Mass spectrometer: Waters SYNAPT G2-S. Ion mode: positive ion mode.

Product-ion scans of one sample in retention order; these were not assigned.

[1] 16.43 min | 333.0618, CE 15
205.843 100; 187.830 94; 232.830 90; 189.851 90; 253.881 63; 272.859 60; 113.975 54; 232.843 54; 250.830 49; 203.844 45; 249.829 45; 185.838 44; 204.830 43; 262.802 43

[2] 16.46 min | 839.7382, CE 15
710.619 100; 641.175 94; 829.606 85; 837.425 83; 820.360 81; 715.333 65; 449.923 62; 116.993 60; 617.245 57; 544.516 56; 236.012 50; 253.937 50; 613.165 50; 718.805 49

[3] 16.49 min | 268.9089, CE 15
162.052 100; 125.870 90; 209.872 87; 162.943 85; 156.889 75; 243.184 62; 178.920 52; 118.945 49; 198.082 43; 252.803 43; 207.830 38; 145.811 34; 172.868 33; 162.911 32

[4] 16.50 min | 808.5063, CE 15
405.862 100; 702.607 90; 479.096 83; 682.232 78; 136.063 75; 750.499 75; 569.609 73; 799.690 73; 738.908 69; 567.725 67; 686.222 67; 461.087 65; 548.554 63; 552.881 61

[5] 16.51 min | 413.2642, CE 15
306.233 100; 304.754 74; 281.811 73; 265.804 72; 264.802 66; 172.111 65; 204.836 64; 265.813 58; 260.768 58; 250.848 52; 283.803 52; 355.795 49; 327.802 49; 270.787 48

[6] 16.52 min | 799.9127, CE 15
634.587 100; 711.528 98; 786.717 98; 706.883 92; 668.327 82; 237.130 80; 680.268 80; 639.396 76; 756.609 76; 347.143 71; 647.676 67; 714.685 67; 786.914 65; 558.740 63

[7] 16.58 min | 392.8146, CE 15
156.892 100; 258.833 82; 274.821 72; 333.761 69; 271.785 59; 212.826 57; 318.794 55; 349.796 55; 128.899 53; 220.887 53; 310.843 51; 186.925 50; 300.295 50; 351.123 50

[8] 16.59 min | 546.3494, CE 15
394.757 100; 394.680 72; 104.106 61; 531.947 58; 486.738 57; 368.744 56; 462.774 54; 484.751 53; 469.794 51; 437.745 50; 304.794 47; 501.760 47; 464.765 46; 456.759 46

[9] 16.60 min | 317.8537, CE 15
188.862 100; 213.871 76; 200.948 72; 208.866 67; 258.956 61; 282.767 61; 191.881 59; 251.852 56; 118.918 52; 169.096 52; 265.792 52; 302.788 48; 304.170 48; 136.064 46

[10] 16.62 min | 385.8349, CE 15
299.843 100; 254.843 86; 136.931 81; 321.814 75; 195.823 73; 312.759 70; 218.896 66; 290.796 66; 228.847 64; 382.766 64; 256.851 62; 162.947 61; 287.789 61; 292.757 59

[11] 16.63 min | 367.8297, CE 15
164.067 100; 118.102 56; 248.828 55; 244.790 52; 136.061 41; 362.296 37; 325.863 29; 136.910 28; 311.841 27; 311.833 27; 227.789 26; 151.881 25; 186.922 25; 250.854 25

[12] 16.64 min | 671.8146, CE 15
594.863 100; 540.915 98; 651.302 96; 488.712 81; 629.695 79; 361.813 77; 535.289 71; 342.024 69; 550.591 67; 650.947 67; 187.988 65; 330.905 65; 162.046 63; 480.652 62

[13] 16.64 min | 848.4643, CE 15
719.806 100; 834.481 96; 599.494 87; 486.202 81; 630.691 78; 515.761 74; 431.798 67; 577.504 65; 802.712 61; 372.875 59; 714.979 59; 648.043 56; 697.589 56; 542.284 54

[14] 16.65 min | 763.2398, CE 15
483.535 100; 534.710 68; 309.062 63; 724.564 58; 596.923 52; 718.957 52; 481.227 50; 734.818 50; 516.787 47; 553.645 47; 579.678 47; 645.147 47; 516.899 45; 634.524 45

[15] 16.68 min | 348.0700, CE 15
204.834 100; 136.061 23; 266.831 21; 205.833 18; 222.847 10; 202.840 7; 248.830 6; 249.838 6; 249.830 6; 257.824 5; 137.065 5; 246.723 5; 228.820 5; 131.920 4

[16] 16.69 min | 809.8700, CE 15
348.779 100; 671.380 90; 292.076 77; 706.003 73; 700.865 69; 571.783 65; 769.496 65; 721.532 62; 461.075 60; 781.372 60; 660.590 56; 284.063 52; 728.638 52; 733.297 52

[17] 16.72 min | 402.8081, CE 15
295.807 100; 375.120 67; 317.840 57; 289.769 55; 238.810 52; 316.804 52; 333.759 49; 316.796 48; 368.828 47; 294.805 46; 340.791 45; 246.817 43; 170.906 41; 242.853 41

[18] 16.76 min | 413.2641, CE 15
260.767 100; 413.264 79; 220.885 73; 267.849 72; 398.028 69; 280.792 62; 355.799 61; 160.908 59; 237.850 58; 276.757 58; 350.770 56; 204.833 55; 270.857 55; 205.845 52

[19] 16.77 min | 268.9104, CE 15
230.886 100; 244.951 81; 233.856 72; 214.099 70; 137.898 57; 228.892 51; 171.856 45; 187.851 43; 198.930 43; 205.884 40; 218.866 40; 177.928 35; 164.907 32; 168.896 32

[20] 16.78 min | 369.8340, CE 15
249.838 100; 227.033 98; 242.858 92; 275.719 78; 209.867 73; 198.006 63; 219.850 63; 250.836 63; 212.863 61; 309.847 61; 176.865 57; 240.889 57; 249.869 55; 192.882 49

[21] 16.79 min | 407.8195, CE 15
264.803 100; 298.805 65; 326.796 60; 244.818 48; 172.861 37; 293.326 36; 264.794 35; 299.806 31; 283.803 30; 288.784 30; 349.759 30; 245.827 29; 254.073 29; 255.842 28

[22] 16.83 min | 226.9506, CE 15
169.874 100

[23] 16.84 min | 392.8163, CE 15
258.832 100; 156.891 70; 260.790 43; 195.889 35; 277.814 27; 257.818 25; 240.170 25; 245.961 25; 259.056 23; 172.868 22; 214.821 22; 267.079 22; 202.901 22; 285.846 21

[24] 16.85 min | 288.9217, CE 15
173.133 100; 128.875 62; 151.122 61; 122.948 50; 226.899 50; 131.881 46; 158.929 45; 206.900 45; 104.904 43; 249.872 38; 147.875 36; 211.922 36; 247.882 36; 162.877 34

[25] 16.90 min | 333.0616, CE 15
254.838 100; 268.867 83; 198.853 81; 188.837 71; 250.831 67; 216.854 63; 217.847 63; 218.957 60; 255.856 60; 260.887 60; 199.834 56; 267.845 56; 248.883 54; 162.051 52

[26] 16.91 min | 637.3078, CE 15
416.774 100; 512.681 89; 524.701 87; 436.788 85; 610.926 83; 569.323 81; 491.202 70; 360.891 68; 530.662 68; 256.737 66; 319.920 64; 365.732 64; 525.404 64; 399.806 62

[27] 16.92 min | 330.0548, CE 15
200.818 100; 249.833 85; 217.841 72; 168.925 56; 140.914 52; 218.842 42; 230.836 42; 112.899 41; 209.872 38; 227.845 35; 150.916 34; 112.920 30; 214.889 30; 113.020 29

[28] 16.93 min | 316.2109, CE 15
143.856 100; 209.878 93; 258.863 89; 246.895 55; 156.958 50; 207.829 48; 116.934 43; 194.912 41; 237.077 41; 256.854 41; 145.894 39; 229.125 39; 239.842 39; 229.785 38

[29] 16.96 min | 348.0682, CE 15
204.833 100; 136.062 56; 266.835 27; 156.889 9; 266.827 9; 205.834 8; 132.902 8; 311.802 7; 212.871 7; 248.830 7; 158.901 6; 222.836 5; 137.063 5; 341.956 5

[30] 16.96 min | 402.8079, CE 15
318.807 100; 327.791 95; 356.805 95; 272.812 82; 286.793 74; 294.808 72; 386.866 72; 196.874 65; 226.802 61; 282.795 59; 315.849 59; 248.891 57; 286.780 57; 316.793 57

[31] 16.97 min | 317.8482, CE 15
242.122 100; 175.900 69; 236.847 57; 110.976 54; 116.931 49; 150.090 49; 278.199 48; 162.841 43; 112.902 40; 109.064 38; 107.085 34; 128.067 34; 100.929 31; 137.068 31

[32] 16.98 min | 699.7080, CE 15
438.973 100; 398.916 77; 657.690 75; 655.671 74; 545.674 71; 553.259 69; 177.028 66; 617.625 66; 554.672 64; 488.233 59; 507.667 56; 268.145 51; 361.433 48; 392.045 48

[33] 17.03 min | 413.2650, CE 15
266.296 100; 204.833 64; 300.034 57; 283.818 48; 207.838 40; 263.850 39; 297.787 39; 190.842 36; 357.795 35; 265.808 34; 267.813 34; 267.804 33; 322.773 33; 283.797 32

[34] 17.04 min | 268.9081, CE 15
171.860 100; 228.887 41; 209.877 36; 200.938 23; 192.873 23; 184.884 23; 172.129 22; 156.894 21; 248.843 19; 229.954 18; 112.898 17; 231.138 17; 210.872 16; 135.944 15

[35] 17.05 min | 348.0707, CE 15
204.834 100; 136.059 29; 222.843 21; 284.844 15; 202.839 15; 266.834 10; 214.922 9; 248.819 8; 209.875 8; 206.824 8; 205.838 8; 249.823 7; 216.945 7; 259.842 6

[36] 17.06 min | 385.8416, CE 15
274.895 100; 256.844 98; 252.846 90; 352.770 69; 265.807 67; 144.930 66; 353.859 66; 281.800 62; 301.839 56; 228.822 54; 329.800 51; 173.062 48; 267.791 48; 276.821 46

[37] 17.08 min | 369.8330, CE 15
119.087 100; 138.081 94; 234.849 76; 171.996 72; 287.851 70; 163.061 65; 217.266 65; 250.282 63; 238.004 59; 333.819 59; 246.916 57; 163.035 50; 288.788 50; 144.868 48

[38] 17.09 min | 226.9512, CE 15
216.679 100; 135.918 68

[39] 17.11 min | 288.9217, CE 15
128.877 100; 228.901 93; 231.860 93; 213.851 88; 132.906 88; 134.098 76; 203.889 66; 215.025 59; 116.931 54; 144.869 54; 167.863 54; 229.871 54; 269.948 54; 204.833 46

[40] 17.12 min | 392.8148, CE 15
347.824 100; 272.782 97; 271.783 75; 171.860 67; 206.868 61; 132.923 59; 307.246 59; 188.861 56; 188.866 55; 262.811 52; 327.804 52; 157.894 50; 235.879 43; 255.797 43

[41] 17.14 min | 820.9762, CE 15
500.696 100; 342.267 97; 122.027 92; 665.640 85; 559.778 83; 219.774 80; 311.167 68; 512.272 64; 656.352 64; 669.663 61; 579.258 58; 541.740 53; 688.110 51; 775.131 51

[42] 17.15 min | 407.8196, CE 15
264.802 100; 326.799 58; 321.843 54; 334.830 51; 180.882 47; 228.799 44; 322.382 44; 298.808 43; 282.808 41; 264.795 37; 326.790 36; 188.859 35; 217.971 34; 324.810 31

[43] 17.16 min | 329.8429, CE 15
249.829 100; 217.839 88; 149.904 75; 146.085 54; 288.856 53; 273.853 44; 285.896 41; 291.864 38; 132.906 36; 167.918 32; 247.838 32; 254.819 31; 262.839 28; 136.061 28

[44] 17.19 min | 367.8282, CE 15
257.085 100; 183.062 95; 244.794 85; 191.973 66; 230.113 63; 249.837 61; 266.841 61; 196.809 57; 278.308 56; 288.165 56; 330.988 53; 205.838 51; 221.228 47; 248.839 47

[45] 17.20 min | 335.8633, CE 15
171.858 100; 150.915 89; 251.846 82; 189.871 61; 251.851 60; 204.840 59; 222.917 59; 178.071 54; 169.103 50; 148.907 49; 205.867 49; 222.846 47; 114.955 44; 275.851 43

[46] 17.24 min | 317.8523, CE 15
179.015 100; 258.816 89; 178.953 80; 233.863 80; 172.863 66; 261.897 59; 165.832 57; 205.062 55; 289.183 55; 197.880 52; 155.860 50; 196.867 50; 149.908 47; 105.070 45

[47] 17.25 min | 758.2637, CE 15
399.738 100; 715.256 93; 636.547 84; 579.755 71; 627.853 69; 341.015 67; 503.094 67; 510.349 64; 676.276 61; 348.049 54; 662.687 54; 527.065 52; 480.265 49; 575.194 49

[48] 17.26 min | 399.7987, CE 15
249.838 100; 249.802 63; 298.806 59; 271.826 49; 258.886 43; 383.778 43; 168.037 42; 282.854 42; 173.868 41; 212.887 40; 299.848 40; 203.827 38; 315.853 37; 366.819 35

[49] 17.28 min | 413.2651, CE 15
413.265 100; 324.979 57; 332.805 47; 306.769 42; 171.006 41; 265.812 40; 322.792 34; 367.757 33; 232.840 31; 277.767 31; 299.802 31; 218.897 30; 222.901 30; 249.829 29

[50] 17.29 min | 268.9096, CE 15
198.908 100; 150.913 72; 109.098 49; 209.874 45; 132.904 39; 210.884 33; 220.883 33; 210.875 29; 227.875 29; 234.044 29; 163.894 27; 211.872 27; 233.853 27

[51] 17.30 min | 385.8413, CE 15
256.853 100; 280.786 70; 272.853 65; 121.051 48; 277.829 45; 339.829 43; 164.930 42; 237.877 42; 194.873 37; 235.797 37; 284.846 36; 295.846 36; 206.994 35; 279.837 35

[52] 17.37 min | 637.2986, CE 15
512.286 100; 374.427 98; 440.809 85; 374.038 81; 354.769 79; 368.748 77; 491.449 75; 506.735 75; 469.112 73; 348.766 71; 508.707 71; 542.167 69; 601.681 69; 362.927 65

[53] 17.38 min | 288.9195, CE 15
212.867 100; 132.902 66; 205.978 52; 112.901 50; 229.868 49; 111.895 48; 212.880 42; 128.873 40; 206.824 39; 229.877 34; 140.919 32; 204.832 31; 232.900 31; 189.848 26

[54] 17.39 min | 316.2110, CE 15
186.878 100; 236.879 100; 176.114 94; 189.842 87; 153.897 81; 149.120 77; 250.172 77; 280.913 77; 152.874 74; 226.841 74; 257.827 74; 202.071 71; 215.829 71; 215.193 65

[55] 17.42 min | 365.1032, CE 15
365.104 100; 302.834 46; 289.848 45; 332.861 37; 136.063 32; 216.829 30; 145.874 23; 250.875 23; 144.929 22; 209.876 22; 314.324 20; 333.173 20; 212.892 18; 320.840 18

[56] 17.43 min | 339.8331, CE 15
113.980 100; 190.830 81; 320.794 51; 332.812 49; 246.077 47; 152.127 46; 189.874 41; 258.854 41; 207.859 38; 233.858 38; 191.852 37; 322.835 37; 315.845 35; 192.831 34

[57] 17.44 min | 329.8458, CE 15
249.834 100; 241.853 52; 217.840 51; 140.917 45; 232.828 43; 291.102 38; 253.816 31; 229.822 29; 160.991 27; 132.902 25; 227.838 25; 171.839 25; 286.090 24; 217.844 24

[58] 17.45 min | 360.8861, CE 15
224.911 100; 124.076 97; 280.847 80; 220.863 76; 268.088 56; 224.917 53; 310.807 51; 325.025 51; 246.889 48; 256.810 48; 324.026 46; 136.062 45; 279.805 43; 185.048 40

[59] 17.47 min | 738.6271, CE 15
135.003 100; 429.741 71; 678.641 55; 652.745 47; 678.583 45; 353.089 43; 377.133 43; 488.675 43; 137.019 42; 407.373 42; 583.743 42; 104.886 40; 542.650 40; 603.734 40

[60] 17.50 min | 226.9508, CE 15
193.055 100

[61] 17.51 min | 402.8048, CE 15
302.838 100; 214.917 80; 336.936 73; 251.822 67; 299.791 66; 326.794 65; 311.830 59; 264.796 58; 341.812 55; 264.806 53; 189.983 52; 265.801 52; 316.810 50; 265.949 48

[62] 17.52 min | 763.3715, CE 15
722.510 100; 585.556 89; 524.735 77; 641.805 70; 483.838 68; 381.663 66; 497.832 60; 561.750 60; 620.922 58; 644.554 57; 730.521 57; 492.777 55; 562.229 53; 565.725 53

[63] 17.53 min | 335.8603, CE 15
187.831 100; 119.923 77; 207.881 73; 216.898 66; 217.162 66; 132.903 62; 224.909 60; 250.832 55; 204.836 54; 188.836 52; 235.164 52; 192.849 50; 204.847 50; 206.904 50

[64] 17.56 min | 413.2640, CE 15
355.809 100; 413.265 98; 309.792 78; 264.795 70; 112.922 53; 397.793 49; 309.952 47; 324.789 47; 153.981 44; 367.172 44; 135.033 43; 218.214 43; 238.964 43; 260.770 43

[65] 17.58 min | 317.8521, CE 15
214.904 100; 300.924 83; 213.879 77; 184.943 70; 107.049 70; 235.280 67; 214.833 58; 281.856 50; 262.843 48; 188.843 45; 237.853 43; 250.851 43; 252.815 43; 144.928 38

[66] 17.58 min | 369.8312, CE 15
227.785 100; 136.061 95; 283.865 91; 287.839 84; 311.802 84; 218.940 80; 191.831 77; 119.087 75; 308.842 70; 249.778 66; 264.838 61; 203.951 59; 204.027 57; 311.783 55

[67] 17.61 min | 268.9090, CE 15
210.880 100; 212.872 90; 209.871 75; 110.074 65; 202.852 55; 178.928 52; 233.857 48; 207.901 38; 188.859 35

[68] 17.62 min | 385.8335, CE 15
311.836 100; 277.837 94; 355.097 92; 284.274 78; 206.818 68; 276.828 67; 339.836 67; 249.833 59; 321.915 59; 247.814 57; 218.895 57; 224.900 55; 285.798 53; 373.433 53

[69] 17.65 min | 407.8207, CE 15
262.807 100; 349.758 82; 349.028 73; 288.788 71; 244.791 70; 353.087 70; 264.834 61; 301.044 57; 281.955 54; 231.081 52; 312.801 52; 338.060 52; 238.029 50; 316.797 50

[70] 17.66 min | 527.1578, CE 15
527.161 100; 450.836 89; 136.062 86; 500.242 57; 481.720 55; 263.141 53; 432.039 51; 424.770 48; 365.409 42; 437.807 41; 476.303 41; 295.288 37; 394.761 37; 398.701 36

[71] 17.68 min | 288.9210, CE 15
210.877 100; 174.888 55; 112.900 45; 229.828 43; 237.256 40; 229.871 35; 209.874 31; 178.905 29; 150.911 29; 120.996 28; 132.870 28; 186.883 28; 211.873 28; 250.895 27

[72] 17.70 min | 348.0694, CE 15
204.833 100; 204.839 28; 266.833 18; 136.062 15; 112.903 11; 205.835 11; 251.818 10; 249.837 10; 284.847 9; 222.848 9; 201.850 9; 174.935 8; 242.916 7; 310.915 7

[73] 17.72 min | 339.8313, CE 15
264.806 100; 233.835 86; 197.041 74; 151.039 64; 265.805 60; 278.810 60; 222.848 55; 206.902 54; 210.885 51; 104.916 46; 251.828 45; 188.842 44; 189.848 44; 236.874 44

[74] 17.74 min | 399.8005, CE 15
328.797 100; 134.943 77; 126.026 74; 206.108 74; 330.813 67; 300.801 65; 240.875 64; 336.835 57; 335.808 52; 288.797 49; 337.826 47; 312.791 46; 353.793 46; 204.827 44

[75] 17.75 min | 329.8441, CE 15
249.835 100; 242.885 34; 199.828 33; 184.895 30; 251.831 30; 196.870 28; 241.851 26; 250.843 25; 205.835 24; 196.888 23; 195.840 23; 217.846 22; 277.083 21; 324.045 21

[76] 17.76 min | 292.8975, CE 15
209.870 100; 206.901 89; 218.865 76; 227.884 69; 134.916 67; 277.837 62; 256.875 60; 132.906 51; 204.910 49; 207.874 47; 224.911 47; 232.834 47; 176.056 44; 233.870 44

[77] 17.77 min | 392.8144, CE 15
269.805 100; 382.767 98; 313.809 89; 303.807 86; 282.102 84; 349.817 84; 177.876 80; 198.960 75; 112.901 73; 197.960 70; 294.916 66; 246.865 64; 167.826 64; 212.903 61

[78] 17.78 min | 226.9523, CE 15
156.794 100; 132.906 32

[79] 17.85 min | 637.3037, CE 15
539.641 100; 260.860 92; 534.681 88; 489.847 86; 354.767 84; 158.965 82; 472.698 78; 539.727 73; 357.831 69; 501.701 69; 478.699 65; 411.211 59; 536.754 59; 259.855 57

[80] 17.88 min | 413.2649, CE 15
327.802 100; 265.809 85; 264.813 84; 413.263 82; 165.911 77; 355.802 75; 256.845 61; 246.813 61; 246.774 59; 366.756 59; 204.838 57; 267.805 56; 233.855 54; 204.829 52

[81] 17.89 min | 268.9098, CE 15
145.924 100; 209.877 98; 205.886 49; 193.869 39; 234.843 34

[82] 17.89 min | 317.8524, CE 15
188.840 100; 212.871 100; 150.914 97; 219.830 92; 208.837 75; 293.832 69; 186.873 64; 178.902 61; 274.885 61; 234.827 58; 195.836 56; 232.844 56; 176.930 53; 188.870 53

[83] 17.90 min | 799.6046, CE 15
225.955 100; 549.732 82; 126.038 63; 752.052 63; 568.660 59; 648.593 57; 668.577 57; 482.844 55; 632.331 53; 686.589 53; 592.211 47; 507.287 45; 528.323 45; 645.589 45

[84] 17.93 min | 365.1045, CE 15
175.885 100; 279.869 82; 288.884 68; 262.861 62; 295.795 56; 327.803 55; 251.826 53; 289.842 44; 199.826 43; 342.230 43; 322.208 39; 286.789 38; 233.828 36; 157.884 35

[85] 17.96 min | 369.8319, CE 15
167.003 100; 122.063 86; 290.811 80; 167.035 74; 175.006 74; 203.048 68; 141.015 64; 295.832 62; 228.899 58; 266.887 56; 211.820 54; 112.994 53; 279.197 52; 261.805 50

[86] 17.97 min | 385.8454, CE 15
136.063 100; 323.830 85; 285.807 82; 301.844 66; 256.851 64; 343.274 61; 256.843 61; 118.921 59; 327.815 59; 267.844 58; 287.793 58; 274.848 51; 246.806 50; 252.853 46

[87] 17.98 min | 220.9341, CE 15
150.916 100; 201.869 51

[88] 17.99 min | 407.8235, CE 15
298.805 100; 326.795 95; 300.812 89; 264.798 73; 254.843 66; 367.828 63; 392.805 53; 366.229 52; 219.794 47; 266.805 47; 347.759 47; 216.790 44; 273.822 44; 277.835 44

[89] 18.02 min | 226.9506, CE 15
128.898 100; 156.889 55; 181.797 40; 164.902 38; 167.913 38

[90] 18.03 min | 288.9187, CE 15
242.882 100; 128.876 89; 237.098 86; 183.119 65; 202.895 54; 249.872 51; 184.985 49; 247.887 49; 129.883 44; 252.821 44; 207.862 42; 193.871 40; 270.911 40; 144.865 39

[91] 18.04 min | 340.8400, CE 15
204.833 100; 140.916 88; 139.957 81; 326.957 81; 196.177 74; 175.008 69; 240.836 67; 233.845 62; 188.911 57; 247.872 55; 208.849 52; 303.703 52; 195.884 50; 213.813 50
